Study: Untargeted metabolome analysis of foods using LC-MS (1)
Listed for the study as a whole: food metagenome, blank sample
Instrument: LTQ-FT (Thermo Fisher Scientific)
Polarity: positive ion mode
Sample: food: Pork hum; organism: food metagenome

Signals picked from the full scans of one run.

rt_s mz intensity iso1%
1987 589.124 1.0e5 -
1987 205.096 9.6e4 -
1987 646.318 8.4e4 79
1987 436.918 5.5e4 56
1990 231.169 1.8e5 -
1990 589.325 1.4e5 -
1990 588.923 7.5e4 -
1992 1030.517 1.7e5 45
1992 656.126 9.6e4 -
1992 515.762 9.4e4 41
1992 281.113 6.8e4 -
1992 736.402 6.4e4 -
1992 556.713 6.0e4 -
1992 589.524 5.3e4 -
1992 539.585 5.1e4 -
1993 524.292 1.8e5 -
1993 655.107 1.7e5 -
1993 841.120 7.1e4 -
1993 655.089 6.7e4 53
1993 560.755 6.0e4 -
1993 520.714 5.8e4 -
1993 654.838 5.6e4 96
1993 620.650 5.4e4 119
1993 482.099 5.3e4 -
1995 461.333 9.2e4 -
1995 579.277 6.7e4 -
1997 437.087 1.7e5 -
1997 672.849 1.6e5 81
1997 295.129 1.0e5 -
1997 556.913 8.4e4 -
1997 610.563 5.7e4 -
1998 286.176 9.7e4 -
1998 885.494 8.5e4 -
1998 737.883 6.7e4 -
1998 690.492 5.1e4 -
2000 409.187 6.3e4 -
2004 901.427 9.3e4 45
2004 629.314 8.3e4 -
2004 743.872 8.1e4 77
2004 601.695 6.3e4 -
2005 601.895 5.0e4 -
2007 776.385 6.8e4 59
2007 842.480 5.1e4 56
2008 561.989 1.6e5 88
2008 601.319 5.5e4 -
2008 608.059 5.1e4 64
2012 776.390 2.0e5 47
2012 621.313 1.9e5 -
2012 531.685 1.8e5 -
2012 621.514 1.6e5 -
2012 736.878 1.2e5 -
2012 531.485 9.1e4 -
2012 524.705 6.9e4 -
2012 747.877 6.6e4 -
2012 664.104 6.2e4 -
2013 621.113 1.7e5 -
2013 776.138 1.2e5 126
2013 531.886 1.1e5 -
2013 438.935 8.1e4 -
2013 664.355 7.4e4 -
2013 787.383 6.9e4 30
2013 648.279 6.4e4 55
2013 598.505 5.8e4 -
2015 622.252 1.0e5 40
2015 621.714 7.6e4 -
2015 520.281 6.9e4 -
2015 520.482 5.9e4 -
2017 636.570 8.9e4 -
2017 544.298 7.5e4 21
2017 649.849 6.0e4 -
2017 650.100 5.8e4 46
2017 727.105 5.6e4 47
2021 636.821 1.2e5 -
2021 524.302 7.9e4 -
2021 727.357 5.7e4 -
2022 736.878 9.6e4 -
2022 637.071 8.2e4 -
2024 524.504 5.5e4 -
2024 524.292 5.3e4 34
2026 540.899 1.4e5 -
2026 541.301 1.3e5 -
2026 524.543 7.8e4 36
2026 541.501 5.2e4 -
2028 541.100 1.6e5 -
2028 901.428 1.6e5 39
2028 676.124 1.2e5 -
2028 564.309 1.1e5 82
2028 675.873 8.8e4 113
2028 678.539 6.7e4 -
2028 686.336 5.7e4 -
2028 647.319 5.6e4 -
2028 814.044 5.5e4 -
2028 686.773 5.0e4 -
2031 629.314 1.2e5 28
2033 601.320 1.0e5 21
2034 548.257 8.3e4 25
2034 682.086 7.7e4 52
2034 622.272 5.9e4 30
2036 594.277 7.0e4 41
2036 591.833 6.0e4 -
2036 681.836 5.2e4 118
2038 787.384 9.4e4 33
2038 524.500 8.2e4 -
2038 592.084 6.0e4 -
2038 524.700 5.4e4 -
2038 664.088 5.3e4 -
2038 663.837 5.3e4 60
2041 958.449 6.4e4 52
2045 699.376 7.1e4 -
2045 698.974 5.7e4 -
2048 621.510 8.9e4 -
2048 699.177 8.7e4 -
2048 572.707 6.6e4 -
2048 572.907 5.8e4 -
2048 520.619 5.1e4 100
2050 621.710 9.3e4 -
2050 776.635 6.6e4 66
2050 701.978 5.1e4 -
2052 474.274 1.3e5 -
2052 648.279 8.7e4 63
2054 591.823 9.0e4 46
2054 533.106 7.2e4 -
2054 532.704 5.3e4 -
2054 666.130 5.2e4 -
2055 532.904 7.4e4 -
2055 665.877 5.3e4 -
2061 601.312 5.5e4 -
2062 844.406 5.2e4 132
2064 548.257 1.1e5 26
2064 601.515 7.7e4 -
2064 651.107 6.0e4 -
2064 588.564 5.3e4 -
2071 533.283 1.1e5 50
2071 649.304 8.8e4 25
2071 948.447 5.6e4 106
2071 653.326 5.2e4 76
2073 675.321 1.1e5 91
2073 651.641 7.9e4 92
2073 976.960 6.7e4 86
2073 632.968 5.6e4 -
2075 1012.478 8.4e4 102
2075 675.315 7.8e4 131
2075 263.139 5.4e4 -
2076 612.215 6.9e4 -
2076 714.078 5.8e4 -
2076 667.932 5.6e4 -
2078 713.582 1.6e5 67
2078 713.749 1.4e5 68
2078 612.072 1.3e5 -
2078 668.334 6.9e4 -
2078 856.298 6.5e4 -
2078 668.131 5.8e4 -
2078 637.066 5.1e4 36
2078 856.098 5.1e4 -
2080 462.582 1.4e5 61
2080 611.929 1.1e5 -
2080 611.785 8.6e4 -
2080 713.415 5.8e4 -
2080 535.438 5.6e4 -
2082 934.524 9.9e4 88
2082 611.641 6.3e4 -
2082 591.661 5.1e4 -
2084 535.564 7.7e4 -
2084 683.117 7.4e4 94
2084 632.635 6.0e4 -
2085 694.142 1.2e5 -
2085 693.940 1.1e5 -
2085 649.319 7.8e4 86
2085 683.368 7.7e4 -
2085 693.741 5.8e4 -
2085 867.177 5.6e4 79
2087 263.139 1.3e5 16
2087 610.647 1.0e5 66
2087 694.341 9.6e4 -
2087 867.426 7.0e4 -
2092 628.836 1.3e5 56
2092 830.390 7.2e4 40
2092 541.606 6.7e4 96
2094 728.060 1.1e5 123
2094 761.013 8.0e4 -
2094 760.680 5.9e4 81
2094 569.658 5.8e4 103
2096 500.296 1.6e5 91
2096 649.305 1.3e5 29
2096 597.730 5.9e4 -
2097 693.849 1.6e5 -
2097 655.323 6.8e4 75
2097 694.094 5.8e4 -
2099 693.596 9.7e4 74
2101 801.889 5.3e4 80
2103 801.387 1.3e5 33
2103 557.904 7.9e4 -
2103 647.031 7.1e4 138
2103 492.872 6.1e4 -
2103 673.335 5.6e4 -
2104 493.685 1.9e5 -
2104 649.102 1.1e5 59
2104 616.084 9.0e4 -
2104 666.611 6.4e4 106
2106 673.589 7.6e4 -
